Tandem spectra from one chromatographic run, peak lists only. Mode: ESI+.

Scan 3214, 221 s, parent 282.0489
149.0295 999
150.9728 997
136.0757 482
76.9290 289
98.9807 289
154.0482 289
59.0482 193
74.9317 193
111.0043 193
118.0635 193
122.9741 193
168.9793 193
236.0383 193
241.0872 193
57.0651 96
65.0385 96
72.8815 96
74.0596 96
82.9966 96
97.0966 96
99.0884 96
100.0279 96
103.0599 96
107.8919 96
144.0518 96
145.0555 96
145.9947 96
150.0607 96

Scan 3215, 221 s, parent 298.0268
74.9317 999
98.9765 589
191.9963 464
136.0642 455
238.0029 276
81.9971 219
256.9688 147
56.9653 110
166.0762 110
72.9631 73
174.0276 73
184.0190 73
190.0209 73
194.0131 73
205.2328 73
210.0097 73
214.9693 73
79.9824 37
81.0708 37
95.0894 37
114.0860 37
116.9848 37
117.9780 37
144.9675 37
148.0190 37
154.0412 37
163.0420 37
171.8044 37

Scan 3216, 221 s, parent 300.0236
76.9290 999
193.9955 545
239.9995 545
82.0009 436
98.9765 436
56.9664 218
136.0610 218
138.9614 218
149.1342 218
154.1232 218
190.0248 218
212.0063 218
238.0029 218
298.3524 218
74.9354 109
79.9786 109
84.0421 109
85.1044 109
104.1427 109
108.0715 109
109.0702 109
122.0718 109
124.0299 109
130.0215 109
137.1105 109
154.9128 109
156.0098 109
168.9555 109

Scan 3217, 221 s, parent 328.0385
214.9611 999
237.9985 764
60.0590 444
74.9329 239
198.9735 239
70.0693 179
98.9863 179
154.9356 179
226.9659 179
286.9856 179
59.0611 120
72.0822 120
76.9241 120
81.9971 120
86.0978 120
116.0746 120
172.0108 120
191.9963 120
196.9467 120
215.1466 120
219.9952 120
254.1538 120
256.0123 120
131.8935 60
137.0644 60
138.0551 60
142.0332 60
143.0281 60

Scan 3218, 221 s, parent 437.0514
238.0029 999
316.9990 169
74.9341 135
172.0126 102
396.0052 102
118.0696 68
192.0002 68
210.0016 68
214.9632 68
220.0035 68
244.9694 68
256.9711 68
414.0204 68
419.0427 68
89.0609 34
134.9910 34
154.0517 34
158.9940 34
179.1671 34
193.2289 34
198.9655 34
211.9756 34
223.9925 34
227.8581 34
238.8340 34
239.8580 34
249.1377 34
256.0190 34

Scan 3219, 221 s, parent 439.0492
239.9952 999
439.0429 544
238.0029 424
256.9688 233
76.9278 155
81.9984 155
211.1477 155
214.9611 155
223.0092 155
258.0107 155
392.0216 155
397.9906 155
74.9341 78
86.0978 78
125.9845 78
138.0963 78
151.0056 78
152.0419 78
154.0482 78
159.0206 78
172.0144 78
183.1564 78
184.0723 78
188.9048 78
191.7821 78
191.9904 78
193.9877 78
195.0049 78

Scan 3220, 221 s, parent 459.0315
368.9964 999
278.9574 459
386.9986 344
399.0005 344
156.0431 229
169.9342 229
200.0514 229
296.9776 229
333.0049 229
334.0161 229
338.9969 229
84.0098 115
104.1054 115
154.0482 115
171.1400 115
192.9516 115
194.9284 115
199.9023 115
205.9320 115
215.9719 115
225.0854 115
238.0094 115
239.9974 115
240.9803 115
243.9125 115
272.2568 115
292.9613 115
299.2780 115

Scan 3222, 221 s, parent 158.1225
158.1248 999
102.0606 705
84.0819 343
86.0990 343
98.0975 343
57.9357 172
67.0554 172
70.0668 172
71.0727 172
98.9819 172
112.1145 172
41.0380 86
44.0506 86
56.0504 86
58.0641 86
68.0569 86
69.0120 86
72.0225 86
74.0643 86
85.0965 86
92.0604 86
94.0710 86
95.0523 86
96.9940 86
99.9856 86
113.0629 86
116.9557 86
124.9344 86

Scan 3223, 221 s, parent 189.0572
98.9764 999
56.9642 323
54.9854 129
60.0872 129
72.0797 129
100.9943 129
106.9667 129
155.0648 129
59.0405 65
69.0366 65
71.9569 65
84.0844 65
84.9643 65
86.1003 65
88.0068 65
88.9944 65
91.0640 65
98.0947 65
102.0663 65
105.0654 65
139.1352 65
143.0548 65
149.0653 65
158.1001 65
126.8518 55
128.1483 55
128.9897 55
130.1383 55

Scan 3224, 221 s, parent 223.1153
98.9764 999
120.0814 581
99.9856 196
107.0496 147
103.0654 98
112.0565 98
116.9877 98
121.0304 98
131.0553 98
145.0163 98
149.0327 98
54.9854 49
71.9080 49
79.0549 49
82.9990 49
94.9646 49
96.9954 49
111.0057 49
115.0365 49
132.0854 49
134.0307 49
141.0415 49
150.9726 49
159.2082 49
162.1923 49
166.0904 49
177.0567 49
181.1001 49

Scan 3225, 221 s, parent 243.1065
84.0445 999
180.0803 999
98.9764 749
100.9816 749
152.0763 749
96.0455 500
102.9699 500
110.0674 500
124.0782 500
156.0446 500
40.0154 250
43.0066 250
68.0522 250
78.0373 250
82.0657 250
85.0278 250
98.0571 250
99.9828 250
108.0436 250
111.0575 250
118.0709 250
119.0779 250
121.0320 250
123.0393 250
130.0549 250
136.1723 250
138.0648 250
141.0365 250

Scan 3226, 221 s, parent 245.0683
142.0363 999
80.0502 467
114.0393 286
102.9684 222
154.9371 153
84.0445 77
108.0523 77
125.0711 77
42.9504 38
44.0496 38
56.9674 38
58.9768 38
73.9083 38
85.0162 38
96.0441 38
97.0106 38
99.0281 38
101.0042 38
102.0137 38
112.9210 38
116.0199 38
128.9897 38
133.0466 38
141.9057 38
159.1355 38
170.0348 38
176.2200 38
182.0735 38

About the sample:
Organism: Homo sapiens
MS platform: ABI Sciex 6600 TripleTOF
Material: breast cancer cells
Genotype: YEATS9 knockdown
Strain: MCF-7
Sample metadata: sample source: MCF-7 cell; chromatography: Reversed phase; ACQUITY UPLC BEH Amide (100 x 2.1mm,1.7um)
Dataset: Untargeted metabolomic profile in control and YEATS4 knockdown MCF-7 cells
